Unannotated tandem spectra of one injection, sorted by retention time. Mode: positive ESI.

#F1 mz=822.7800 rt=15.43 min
626.8260:11 528.8500:39 430.8724:11 332.8953:75 234.9180:100 136.9407:56

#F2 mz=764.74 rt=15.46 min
568.7867:12 470.8085:10 372.8306:25 176.8762:100

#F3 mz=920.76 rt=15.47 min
626.8278:33 528.8505:34 430.8731:15 332.8955:85 234.9182:100 136.9407:45

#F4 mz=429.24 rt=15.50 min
429.2428:33 332.8955:14 234.9182:100 234.8946:3 136.9409:76

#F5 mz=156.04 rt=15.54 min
156.0428:100 130.0635:13 129.1310:2 112.0535:2 91.9412:2 85.9783:2 84.0621:2 81.9860:2 75.0020:2 74.0976:12

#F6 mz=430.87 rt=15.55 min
332.8955:15 234.9182:76 136.9408:100

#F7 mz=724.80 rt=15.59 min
626.8291:4 528.8510:30 430.8730:12 332.8954:62 234.9182:100 136.9408:63

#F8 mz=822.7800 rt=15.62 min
626.8304:11 528.8508:44 430.8732:15 332.8952:80 234.9180:100 136.9408:51

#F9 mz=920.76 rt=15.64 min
626.8287:39 528.8506:29 430.8729:14 332.8956:82 234.9182:100 136.9408:45

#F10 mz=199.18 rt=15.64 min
199.1816:73 111.1176:11 100.0765:29 74.0974:100 69.0709:8

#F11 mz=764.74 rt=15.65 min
568.7856:9 470.8097:13 372.8314:24 176.8761:100

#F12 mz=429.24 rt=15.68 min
429.2420:60 332.8969:20 254.9859:3 234.9407:5 234.9180:100 176.8761:22 136.9408:87

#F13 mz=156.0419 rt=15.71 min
156.0427:100 130.0639:11 112.8590:1 102.0904:1 81.8688:1 74.0975:11

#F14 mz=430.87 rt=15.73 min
332.8953:16 234.9182:80 136.9408:100

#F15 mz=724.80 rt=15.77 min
528.8513:30 430.8729:11 332.8956:66 234.9183:100 176.8757:11 136.9408:63

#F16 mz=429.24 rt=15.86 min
429.2425:100 368.8536:6 330.8204:6 234.9189:29 176.8761:80 139.1538:5 136.9411:23 115.8742:4 71.0202:4

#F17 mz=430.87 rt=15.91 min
332.8944:19 234.9183:100 212.9012:3 178.8741:10 176.8762:17 136.9408:87

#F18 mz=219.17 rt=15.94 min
136.9409:100

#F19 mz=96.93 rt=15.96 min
96.9261:100 52.9211:3

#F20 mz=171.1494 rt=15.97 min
171.1501:100 114.9621:3 89.0720:54 83.0866:6 72.0455:25

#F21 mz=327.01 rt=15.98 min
251.0012:18 174.9932:57 98.9852:100 93.9215:3

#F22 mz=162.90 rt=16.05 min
162.9005:100 105.0342:46 86.0283:4

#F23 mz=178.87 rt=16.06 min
159.0823:10 150.0277:11 89.0259:9 88.0224:100

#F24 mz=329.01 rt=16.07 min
252.9984:12 176.9893:11 174.9930:30 98.9851:100

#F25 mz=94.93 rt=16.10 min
94.9306:100 75.9691:4 68.0507:20 67.0553:7

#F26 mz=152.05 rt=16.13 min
152.0480:100 128.9311:2 92.9935:2 86.9145:2 66.9780:1 59.0742:15 58.0663:11

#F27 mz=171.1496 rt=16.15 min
171.1501:100 89.0720:50 83.0867:4 72.0455:22

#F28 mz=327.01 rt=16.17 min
251.0006:21 212.8975:3 174.9931:57 160.1801:3 98.9851:100

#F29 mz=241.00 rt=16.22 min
232.0042:56 223.9777:40 213.9936:100 212.8794:13 172.9768:10 154.8390:10 135.9033:9 131.8381:10

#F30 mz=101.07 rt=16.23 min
101.0720:8 83.0867:20 74.0975:9 60.0454:4 59.0616:100 55.0554:12

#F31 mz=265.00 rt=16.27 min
256.0042:31 241.9885:100 223.9780:42

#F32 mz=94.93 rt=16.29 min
94.9307:100 80.9939:8 68.0506:39 67.0552:16 54.0348:8

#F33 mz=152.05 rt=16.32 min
152.0480:100 89.0607:2 59.0741:18 58.0664:14

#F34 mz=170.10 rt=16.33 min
170.0973:100 114.9622:2 93.0581:2 92.0506:2 89.0719:57 83.0867:7 72.0456:26

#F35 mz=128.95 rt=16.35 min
112.0766:43 98.1306:29 91.8845:25 86.0974:28 77.1100:27 62.9830:100 55.0553:42

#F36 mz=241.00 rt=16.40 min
239.2794:8 232.0044:71 223.9784:55 213.9938:100

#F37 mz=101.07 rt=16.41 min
101.0720:6 84.0899:3 83.0866:22 74.0975:9 60.0455:3 59.0616:100 58.0662:3 55.0554:12

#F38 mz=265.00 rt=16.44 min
256.0044:28 241.9885:100 223.9779:39

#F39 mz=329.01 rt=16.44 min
252.9975:10 251.0017:6 176.9899:20 174.9933:37 98.9852:100 88.0768:4

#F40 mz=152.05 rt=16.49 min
152.0480:100 127.3237:1 94.4669:1 77.7830:1 59.8530:1 59.0741:20 58.0663:13

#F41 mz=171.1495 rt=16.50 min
171.1501:100 89.0720:51 83.0866:6 72.0455:22

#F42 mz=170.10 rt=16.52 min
170.0972:100 114.9622:2 92.0503:3 89.0720:59 83.0867:6 72.0454:31

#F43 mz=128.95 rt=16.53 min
94.0856:10 86.0973:13 62.9830:100 55.0554:20

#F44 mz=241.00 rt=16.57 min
232.0046:58 223.9780:39 213.9936:100 79.0785:5

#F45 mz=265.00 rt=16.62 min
256.0042:37 241.9885:100 223.9782:51

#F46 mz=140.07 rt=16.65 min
140.0688:100 134.9972:41 116.9867:56 114.0897:4 98.9763:48 74.0975:49 56.9658:3

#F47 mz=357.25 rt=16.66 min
357.2510:100 322.8040:1 298.1795:1 274.9113:14 234.9199:1 229.1549:3 144.9283:4 142.0870:1 128.9542:7 72.0819:1

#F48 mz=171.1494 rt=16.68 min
171.1501:100 89.0720:51 83.0866:6 72.0455:23

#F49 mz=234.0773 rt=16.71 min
234.0781:100 193.1322:4 179.1075:3 144.9937:86 128.9542:93 112.0744:20

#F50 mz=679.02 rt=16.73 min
515.0101:33 433.0064:24 351.0031:9 270.0037:5 268.9995:100 186.9963:49 128.9542:3 104.9932:16

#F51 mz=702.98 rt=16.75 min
702.9785:17 620.9746:24 538.9705:38 456.9673:22 374.9639:28 293.9637:3 292.9605:100 268.9989:7 186.9960:5 128.9541:59

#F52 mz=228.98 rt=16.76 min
104.9932:35 64.9785:100 62.9829:5

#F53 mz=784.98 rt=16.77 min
702.9736:6 620.9743:15 538.9713:16 456.9683:20 374.9651:26 292.9610:100 268.9995:7 186.9961:4 128.9542:73 104.9934:6

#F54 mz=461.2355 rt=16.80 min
461.2372:16 380.2350:6 379.2334:100 320.1597:17

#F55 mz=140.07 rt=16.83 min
140.0689:100 134.9971:17 116.9868:22 114.0898:7 98.9764:22 74.0975:47 56.9661:2

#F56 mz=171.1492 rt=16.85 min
171.1500:100 89.0719:55 83.0867:6 72.0455:23

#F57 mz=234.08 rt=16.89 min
234.0782:100 193.1319:5 179.1069:3 144.9937:78 128.9543:24 112.0739:15 88.0228:3

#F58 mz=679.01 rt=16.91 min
515.0105:34 433.0067:23 351.0029:8 270.0032:3 268.9995:100 186.9962:47 104.9931:15

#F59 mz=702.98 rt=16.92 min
702.9780:15 620.9745:25 538.9709:37 456.9675:22 374.9642:27 292.9607:100 268.9999:9 186.9961:9 128.9541:60 104.9931:5

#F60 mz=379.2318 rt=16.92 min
379.2332:100 361.2630:1 360.2977:1 321.1620:1 320.1593:29 248.1381:2 209.0912:4 192.0639:4 111.9418:1 86.1224:1

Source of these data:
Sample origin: Pseudomonas_sp
Mass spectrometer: Q Exactive
Preparation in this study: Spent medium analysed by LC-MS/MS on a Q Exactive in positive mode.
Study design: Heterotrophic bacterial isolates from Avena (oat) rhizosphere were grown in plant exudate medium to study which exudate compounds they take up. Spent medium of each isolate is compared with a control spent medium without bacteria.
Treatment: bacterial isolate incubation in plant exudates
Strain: URHB0015
Material: spent medium
Method: Q Exactive, positive mode, LC-MS/MS
Data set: Avena isolates exudates uptake
